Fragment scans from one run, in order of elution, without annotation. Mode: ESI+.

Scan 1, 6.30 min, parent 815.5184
815.518 100
591.501 2
184.078 2
592.494 1
313.271 1
244.915 1
659.344 1
811.481 1
271.150 1
610.610 1
657.834 1
802.138 1
424.066 1
298.214 1

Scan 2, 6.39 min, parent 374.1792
353.236 100
335.225 44
374.175 23
325.172 22
201.014 22
371.253 18
229.933 15
209.922 15
265.147 14
172.004 14
235.052 14
252.936 13
224.997 12
283.848 12

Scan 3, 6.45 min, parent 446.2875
446.289 100
306.092 6
270.154 5
239.232 5
350.213 5
364.187 5
444.286 5
275.207 4
277.708 4
353.189 4
279.016 4
406.735 4
314.333 4
348.140 4

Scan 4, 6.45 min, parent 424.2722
424.276 100
421.271 62
371.210 56
353.201 56
421.763 37
335.193 33
420.278 16
336.188 15
399.262 15
213.080 14
331.221 14
273.106 13
372.207 12
309.178 12

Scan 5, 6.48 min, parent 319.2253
319.222 100
270.909 31
208.880 22
257.257 21
271.046 21
231.953 18
252.920 18
216.099 17
292.921 15
299.194 15
240.941 12
256.879 12
276.191 12
260.889 11

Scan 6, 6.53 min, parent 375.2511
375.251 100
259.131 22
265.180 11
331.212 10
353.199 9
334.142 9
243.026 9
205.083 8
298.996 8
329.011 7
273.148 7
371.191 7
243.879 7
218.043 6

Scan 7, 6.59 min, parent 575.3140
417.181 100
431.689 71
417.682 59
476.273 57
431.201 56
426.680 43
426.186 39
566.301 34
300.078 32
566.811 32
350.164 27
572.697 27
307.160 26
477.280 26

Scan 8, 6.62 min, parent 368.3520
368.355 100
331.699 35
227.029 26
290.059 25
311.109 25
249.060 25
342.171 24
295.194 23
202.018 22
314.966 20
355.181 20
229.087 20
236.862 19
267.093 19

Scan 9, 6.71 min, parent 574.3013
431.196 100
439.196 85
353.201 78
300.082 78
574.306 69
417.186 50
219.053 49
485.278 47
344.151 43
431.693 42
325.171 40
565.294 40
484.766 37
343.176 35

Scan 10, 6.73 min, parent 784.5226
590.477 100
591.478 80
306.288 29
781.499 29
608.502 24
784.520 24
266.211 23
574.477 23
572.464 23
609.500 21
239.213 18
782.014 17
583.265 16
325.283 15

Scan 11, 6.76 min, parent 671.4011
671.404 100
497.317 13
498.304 10
415.148 7
377.110 7
355.998 6
487.852 6
295.085 5
391.833 5
517.070 5
442.710 5
490.729 5
577.381 5
607.291 5

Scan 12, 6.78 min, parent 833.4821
833.480 100
313.271 50
577.231 25
192.962 20
572.467 18
663.304 18
415.187 18
443.166 16
202.018 16
722.061 16
369.197 15
424.696 15
426.116 15
587.466 15

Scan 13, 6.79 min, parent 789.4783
789.479 100
613.449 22
614.447 11
787.454 10
575.499 10
613.780 9
591.485 8
574.491 8
592.499 8
615.462 8
786.552 8
184.076 7
784.543 7
440.219 7

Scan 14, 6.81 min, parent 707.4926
707.493 100
427.249 9
704.792 7
313.270 6
363.203 5
642.197 5
523.541 5
559.233 5
611.540 5
704.452 5
412.308 5
575.407 5
617.402 5
656.328 5

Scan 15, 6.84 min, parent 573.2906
439.192 100
300.080 83
358.164 80
492.262 49
219.055 47
573.297 44
228.057 41
353.202 41
439.693 40
411.237 40
335.191 39
492.760 39
354.220 33
325.170 29

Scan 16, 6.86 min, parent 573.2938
439.189 100
300.077 73
439.691 24
219.052 23
325.168 22
358.165 21
492.764 18
411.240 18
492.269 18
263.063 16
411.740 15
330.206 15
335.182 14
353.195 12

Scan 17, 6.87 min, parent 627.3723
627.375 100
497.305 21
624.036 20
498.316 10
313.280 9
499.309 8
593.023 6
623.043 6
281.118 6
361.080 5
578.752 5
459.949 5
625.379 5
380.161 5

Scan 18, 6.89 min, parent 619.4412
619.444 100
540.003 99
413.977 53
477.988 53
558.020 45
331.954 37
393.970 36
455.987 31
475.993 27
541.009 16
415.977 14
274.938 14
309.946 14
351.959 14

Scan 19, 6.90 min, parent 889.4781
889.474 100
887.454 95
601.240 35
619.242 32
663.481 28
885.439 28
313.274 26
618.248 21
589.205 19
645.467 19
577.231 19
309.245 18
335.192 18
707.388 18

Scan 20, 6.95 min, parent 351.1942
227.060 100
245.072 64
263.087 57
314.274 42
209.043 36
349.271 33
279.180 30
263.894 28
318.892 27
325.092 27
228.067 26
232.080 26
246.062 26
254.850 24

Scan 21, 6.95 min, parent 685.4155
685.418 100
497.305 11
429.167 9
498.316 7
683.383 5
376.318 5
476.329 4
682.396 3
488.486 3
313.279 3
641.373 3
211.102 3
299.206 3
331.224 3

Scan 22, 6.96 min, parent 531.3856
531.385 100
416.747 15
301.935 15
505.253 13
384.199 12
313.228 11
509.330 11
529.007 11
249.153 11
318.107 11
259.204 10
483.708 10
507.189 10
347.154 10

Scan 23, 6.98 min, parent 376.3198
376.323 100
286.163 31
373.196 26
349.223 24
238.996 23
333.164 23
354.893 23
309.914 20
345.220 20
217.084 19
318.210 19
188.027 18
271.140 18
374.316 18

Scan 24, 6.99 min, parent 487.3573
487.358 100
307.161 17
321.143 16
343.181 14
396.718 12
325.171 10
239.065 8
340.852 8
485.378 8
345.836 8
397.214 8
247.887 8
276.075 8
347.189 8

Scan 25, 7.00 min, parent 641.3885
641.389 100
497.308 18
639.378 9
385.161 8
498.308 6
621.130 5
468.383 5
327.948 5
524.460 4
490.291 4
612.233 4
373.935 4
483.469 4
499.224 4

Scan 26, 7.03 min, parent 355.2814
355.282 100
353.110 23
323.313 4
240.911 4
269.013 4
278.218 4
319.126 4
249.068 3
320.750 3
225.050 3
294.089 3
314.875 3
264.951 3
218.100 3

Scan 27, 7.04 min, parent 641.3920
641.388 100
497.310 16
385.149 7
314.286 5
498.312 4
638.396 3
508.582 3
329.185 3
239.244 2
325.138 2
453.356 2
290.862 2
313.277 2
261.229 2

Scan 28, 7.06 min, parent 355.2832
355.282 100
353.112 17
297.929 5
300.895 4
225.049 4
337.213 4
213.083 4
222.917 4
293.028 4
310.311 4
251.908 4
261.054 4
321.127 3
215.893 3

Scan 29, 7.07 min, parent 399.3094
399.308 100
289.690 29
323.852 23
340.134 23
231.973 22
250.150 21
297.873 20
321.219 19
247.065 18
267.917 18
320.214 18
195.031 18
300.188 18
356.046 17

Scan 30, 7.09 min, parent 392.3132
262.178 100
263.185 27
182.940 16
281.203 12
280.979 12
333.839 11
209.027 10
290.059 10
212.916 9
249.012 9
262.922 9
333.257 9
304.232 8
236.116 8

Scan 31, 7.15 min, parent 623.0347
623.036 100
540.006 92
558.022 32
413.971 22
475.992 21
245.937 19
331.954 16
393.974 16
415.972 16
455.988 16
351.962 15
477.989 15
333.951 14
541.006 12

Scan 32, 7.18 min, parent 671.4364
671.435 100
374.305 12
497.312 11
669.420 8
669.158 7
313.260 6
498.299 6
415.197 5
667.398 4
259.152 4
416.213 4
553.478 3
375.298 3
648.431 3

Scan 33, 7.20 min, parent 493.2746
371.207 100
353.201 90
335.190 85
358.164 72
343.184 60
307.159 48
491.303 48
305.134 40
484.263 40
325.181 38
363.677 38
188.981 36
291.766 36
241.940 35

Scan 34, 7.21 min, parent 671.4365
671.430 100
497.308 49
498.315 33
374.307 32
273.106 31
566.679 29
669.385 28
491.506 28
449.131 27
565.344 27
669.161 26
270.112 25
366.685 25
481.792 25

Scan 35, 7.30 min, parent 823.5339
823.538 100
821.489 25
820.503 15
313.277 13
784.482 12
819.494 11
593.514 7
764.479 7
353.273 7
344.202 6
790.500 6
591.497 6
785.527 6
332.210 6

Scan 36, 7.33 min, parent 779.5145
779.512 100
313.274 18
777.479 17
184.076 13
337.269 12
462.259 9
721.525 9
605.471 9
353.266 9
649.747 9
354.268 8
427.241 8
550.483 8
776.450 8

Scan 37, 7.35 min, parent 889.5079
889.505 100
727.464 40
887.451 37
577.240 28
595.244 23
264.970 21
578.241 21
629.470 16
282.983 16
591.215 16
855.489 16
885.455 16
761.358 15
729.462 15

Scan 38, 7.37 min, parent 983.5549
983.558 100
981.551 36
822.509 27
821.504 24
803.504 19
965.568 16
804.508 12
535.285 11
819.490 11
820.485 9
627.449 8
966.557 8
508.252 8
755.464 7

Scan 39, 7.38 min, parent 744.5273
550.484 100
551.483 36
568.495 19
306.281 18
324.290 11
552.487 9
307.279 8
569.496 7
514.467 6
532.467 5
244.231 5
294.286 5
515.466 4
533.489 3

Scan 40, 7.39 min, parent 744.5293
550.483 100
551.485 45
568.493 26
306.280 16
532.469 11
569.496 10
552.493 7
294.284 7
324.289 7
514.461 6
307.279 6
244.230 6
533.476 5
726.510 4

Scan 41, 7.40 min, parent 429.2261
429.223 100
301.141 43
317.102 24
427.246 10
318.104 7
302.144 6
315.122 4
169.090 3
371.209 2
269.108 2
418.258 2
293.128 2
386.902 2
197.120 2

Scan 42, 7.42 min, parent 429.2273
429.226 100
317.101 29
301.143 21
318.101 4
302.148 4
319.105 1
303.754 1
303.157 1
427.272 1
398.206 1
387.203 1
326.150 1
371.138 1
426.287 1

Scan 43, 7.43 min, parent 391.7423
303.726 100
312.734 73
324.730 58
325.236 49
313.248 42
313.734 33
288.725 31
256.173 26
304.233 22
306.304 21
308.199 21
315.737 21
275.746 20
327.672 20

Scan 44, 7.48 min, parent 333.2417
333.239 100
275.905 19
276.901 18
257.165 15
259.183 13
177.056 11
303.110 11
270.039 9
256.961 8
288.173 7
311.187 6
226.885 6
242.855 4
246.214 4

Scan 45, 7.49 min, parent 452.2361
289.132 100
271.124 55
331.218 53
413.263 48
253.110 39
450.345 33
371.203 31
272.117 29
227.048 26
345.149 26
419.249 26
345.848 24
287.135 23
323.118 22

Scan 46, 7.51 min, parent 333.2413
333.240 100
331.224 10
258.158 9
274.900 9
308.920 7
289.158 6
245.045 6
176.989 5
277.177 5
290.895 5
301.105 4
323.210 4
276.170 3
329.729 3

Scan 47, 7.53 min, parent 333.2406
333.243 100
305.200 9
287.837 8
166.087 8
313.294 8
299.912 7
291.113 7
222.898 7
249.103 7
267.031 6
308.024 6
236.872 6
316.166 6
241.060 6

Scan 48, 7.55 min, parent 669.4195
669.420 100
497.315 18
414.182 6
413.187 6
622.047 5
498.312 4
667.387 4
291.787 3
363.303 3
272.143 3
250.090 3
638.100 3
609.901 3
478.381 2

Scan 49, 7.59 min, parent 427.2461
425.288 100
427.251 18
301.144 12
302.148 9
254.159 4
314.208 4
341.735 3
287.189 3
345.671 3
191.090 3
250.049 3
273.264 3
389.980 3
417.749 3

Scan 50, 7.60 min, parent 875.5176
631.489 100
353.268 84
645.469 37
629.482 35
632.484 35
611.463 28
313.272 28
873.494 27
858.519 24
279.232 22
788.496 22
577.235 21
647.481 20
833.486 20

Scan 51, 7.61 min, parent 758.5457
564.506 100
582.507 39
565.495 35
587.463 34
320.296 31
583.514 19
740.534 18
338.294 18
568.486 17
353.285 16
550.501 16
414.265 14
754.956 14
755.504 14

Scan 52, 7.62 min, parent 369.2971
369.301 100
324.334 19
348.771 12
307.991 11
319.872 11
340.793 10
334.095 9
268.282 8
306.337 8
231.106 7
317.198 7
335.950 7
328.214 6
302.900 6

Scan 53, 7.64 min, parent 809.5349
809.543 100
807.508 37
806.466 34
615.505 32
639.441 26
653.390 26
805.501 23
337.276 22
612.975 21
301.105 21
313.290 21
498.313 21
497.304 19
423.279 18

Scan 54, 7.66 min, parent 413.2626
324.738 100
303.723 98
391.748 95
312.730 85
325.230 65
403.217 62
304.232 55
241.159 44
313.259 42
404.237 41
319.214 38
334.235 32
336.710 32
341.759 29

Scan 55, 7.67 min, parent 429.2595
429.261 100
427.249 79
317.133 55
315.115 50
330.053 16
147.994 15
354.244 12
417.213 12
136.994 12
239.094 12
329.717 12
393.298 12
385.267 11
398.346 11

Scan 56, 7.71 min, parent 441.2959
315.167 100
274.879 97
371.281 94
336.734 91
235.168 88
279.176 85
375.255 85
406.748 85
277.103 82
377.741 82
339.218 79
349.188 79
417.176 76
266.177 74

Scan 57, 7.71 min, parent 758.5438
564.498 100
582.505 36
565.499 33
583.500 23
546.491 15
584.513 13
324.288 12
320.294 11
587.456 10
566.505 9
258.250 8
547.478 7
334.253 6
255.115 6

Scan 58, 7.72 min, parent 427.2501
427.251 100
425.281 34
315.121 30
343.753 14
316.126 13
317.134 13
311.199 12
274.203 12
240.131 11
351.203 10
369.192 10
367.210 10
361.201 9
245.884 9

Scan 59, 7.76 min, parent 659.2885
659.284 100
657.426 20
531.331 13
562.513 12
259.768 12
329.076 10
489.354 10
656.416 10
482.797 9
627.373 9
332.013 8
655.385 8
584.387 8
318.107 8

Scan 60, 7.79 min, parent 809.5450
809.544 100
807.528 46
539.325 16
806.509 13
511.285 12
512.284 8
497.306 7
353.270 6
337.282 6
773.468 6
805.509 6
309.242 6
616.489 5
615.498 5

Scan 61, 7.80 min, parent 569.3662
569.362 100
539.341 20
465.277 14
508.343 8
507.336 8
353.213 6
466.278 6
449.699 4
345.303 4
402.709 4
469.665 4
283.270 4
198.985 4
391.202 4

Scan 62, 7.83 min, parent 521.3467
521.346 100
371.218 18
518.347 18
347.296 10
351.231 10
146.062 9
163.078 9
342.219 9
435.697 9
462.358 9
178.093 8
223.127 8
353.258 8
207.096 8

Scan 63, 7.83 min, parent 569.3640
569.361 100
551.516 18
313.272 14
446.258 11
442.201 10
539.347 10
566.694 9
287.102 9
323.152 9
565.814 9
291.113 8
321.222 8
354.028 8
482.377 8

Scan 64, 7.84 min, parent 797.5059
797.505 100
653.389 67
313.274 34
795.475 33
654.399 31
497.306 31
569.328 20
651.401 15
652.425 12
709.416 12
668.408 11
498.319 10
794.516 10
655.396 9

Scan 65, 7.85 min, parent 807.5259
807.528 100
509.275 11
805.505 10
539.320 8
511.294 6
540.329 5
803.495 4
804.477 4
537.291 3
632.489 3
510.271 2
645.471 2
631.493 2
243.090 2

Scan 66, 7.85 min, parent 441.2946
441.297 100
251.240 26
333.071 17
279.059 16
439.326 14
388.283 14
323.061 13
339.242 12
356.227 12
436.216 12
335.191 12
231.061 11
331.073 11
422.256 11

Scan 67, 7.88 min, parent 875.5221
631.498 100
645.476 63
353.269 62
807.535 61
646.473 53
649.495 39
871.481 37
647.489 34
632.497 33
354.273 32
319.231 32
808.520 31
629.472 30
615.491 25

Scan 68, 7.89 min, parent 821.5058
821.502 100
819.498 40
592.504 31
818.523 26
591.498 23
803.497 22
817.509 19
646.482 13
645.492 10
641.360 9
313.281 9
497.319 9
404.315 9
593.502 9

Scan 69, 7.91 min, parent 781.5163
781.509 100
779.494 66
604.499 34
250.255 28
522.486 24
524.502 22
778.505 19
587.465 17
292.262 17
523.492 17
497.309 16
591.504 16
353.278 16
653.381 16

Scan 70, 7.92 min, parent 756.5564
562.517 100
563.522 50
564.503 31
580.527 31
582.505 19
308.295 19
581.538 15
291.285 10
324.305 10
753.448 8
272.257 8
441.301 8
546.503 8
290.286 6

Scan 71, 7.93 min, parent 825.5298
822.521 100
823.515 98
497.314 80
654.490 68
653.482 67
821.498 56
353.268 51
313.279 40
637.485 40
809.498 33
804.497 31
540.345 30
671.477 29
251.234 28

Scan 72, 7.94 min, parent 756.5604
562.519 100
580.533 38
563.520 36
564.508 22
581.533 22
290.286 21
308.300 15
582.516 9
579.420 9
313.276 8
326.297 8
273.262 7
740.553 7
697.791 6

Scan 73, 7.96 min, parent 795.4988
795.492 100
707.401 38
497.310 30
778.538 30
708.397 28
653.388 22
620.525 21
569.336 18
779.537 17
614.490 16
313.279 14
603.497 14
654.400 14
619.501 13

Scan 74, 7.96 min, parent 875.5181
631.489 100
649.506 65
645.473 52
647.481 49
646.475 42
872.496 35
650.505 33
875.513 31
353.268 29
632.493 29
580.278 27
354.277 23
629.465 23
807.542 23

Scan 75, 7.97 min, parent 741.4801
741.477 100
550.480 10
721.379 9
313.276 9
413.271 7
739.415 7
497.314 6
643.437 6
441.293 6
572.094 6
321.207 5
371.240 5
321.109 5
591.823 5

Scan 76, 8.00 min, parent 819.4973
819.491 100
591.492 36
592.494 22
551.277 18
643.457 16
817.503 12
747.428 11
184.077 10
579.277 9
487.227 8
645.483 8
523.266 7
223.213 7
313.278 7

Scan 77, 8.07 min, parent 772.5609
578.516 100
579.521 38
596.526 30
597.529 17
306.279 13
324.293 10
580.522 10
560.498 7
542.493 6
294.289 5
561.508 5
184.077 4
598.538 4
599.491 4

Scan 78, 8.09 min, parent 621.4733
540.004 100
477.998 40
393.969 28
558.022 26
413.978 23
331.952 19
475.998 18
455.992 18
289.946 17
287.951 16
415.983 15
457.988 12
269.939 11
353.952 10

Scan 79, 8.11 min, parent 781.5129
781.518 100
779.497 52
524.508 51
603.468 50
325.245 45
353.267 33
778.506 32
590.520 29
498.309 21
522.481 21
497.307 21
608.526 19
250.256 19
604.472 16

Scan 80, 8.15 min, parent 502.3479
502.350 100
466.461 16
500.349 12
403.221 9
499.383 9
418.250 7
282.327 7
295.227 7
375.873 6
330.342 6
389.137 6
296.346 5
406.437 5
331.235 5

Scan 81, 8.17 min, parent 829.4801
603.460 100
587.472 38
291.197 35
829.491 30
826.529 28
604.465 27
313.281 21
605.503 21
353.261 19
365.229 19
825.517 18
655.462 17
653.473 15
286.988 14

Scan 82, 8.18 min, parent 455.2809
455.281 100
315.157 21
414.269 21
316.169 17
453.332 17
413.268 12
177.099 11
210.976 8
304.299 8
439.337 8
337.202 8
348.354 8
452.420 7
430.047 7

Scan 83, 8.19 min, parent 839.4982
839.493 100
837.561 43
835.549 26
583.247 25
836.548 22
313.271 20
613.461 16
262.054 15
539.308 13
329.026 12
497.308 12
639.396 10
681.426 9
537.307 9

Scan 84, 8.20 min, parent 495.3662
495.362 100
493.376 30
432.204 23
285.862 21
491.249 21
455.304 17
240.170 16
297.081 15
400.856 15
325.138 14
448.847 13
474.346 13
270.249 11
384.849 11

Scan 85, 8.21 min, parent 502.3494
502.350 100
499.371 5
406.448 4
500.374 4
466.470 4
265.190 3
260.046 3
335.693 3
123.122 3
351.705 3
458.363 3
351.180 2
313.282 2
359.736 2

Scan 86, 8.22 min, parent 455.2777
455.275 100
413.273 31
315.161 21
297.180 19
156.041 14
326.139 13
283.088 11
331.131 11
453.285 11
375.243 10
440.326 9
172.062 9
301.149 9
414.265 9

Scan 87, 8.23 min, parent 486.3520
486.355 100
151.010 12
481.271 11
467.369 11
179.030 10
337.869 10
192.087 10
308.192 10
417.346 9
303.088 9
313.275 9
451.336 9
484.346 9
292.997 8

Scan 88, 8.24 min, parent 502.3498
502.348 100
406.438 37
499.357 27
500.336 19
236.059 12
345.303 10
500.221 10
341.264 10
313.282 9
323.863 8
324.873 8
438.850 8
322.866 8
408.441 8

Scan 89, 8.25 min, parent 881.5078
881.509 100
583.254 42
584.257 17
879.497 14
878.486 9
585.254 8
625.269 7
329.025 6
270.993 6
877.497 5
344.226 5
816.519 4
703.612 4
502.348 4

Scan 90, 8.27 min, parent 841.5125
839.505 100
615.492 66
841.508 55
433.289 52
583.265 48
655.454 46
616.504 36
837.557 30
617.477 27
838.502 27
441.300 25
618.480 20
286.989 19
707.432 17

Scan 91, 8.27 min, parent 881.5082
881.508 100
583.256 37
879.497 18
625.272 10
329.022 7
270.991 7
584.263 6
585.249 6
463.337 5
877.482 5
313.276 4
816.533 4
813.916 4
627.262 4

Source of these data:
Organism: Cyanobacteria
Acquired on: microTOF LC
Preparation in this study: Crude extracts and 75% and 100% MeOH fractions after C8 chromatography; analysed by LC-MS on a microTOF LC instrument.
Setting: freshwater
Material: culture extract
Method: microTOF LC
Dataset: Freshwater Cyanobacteria Crudes and Fractions University of Hawaii at Manoa
Tags: Freshwater Cyanobacteria
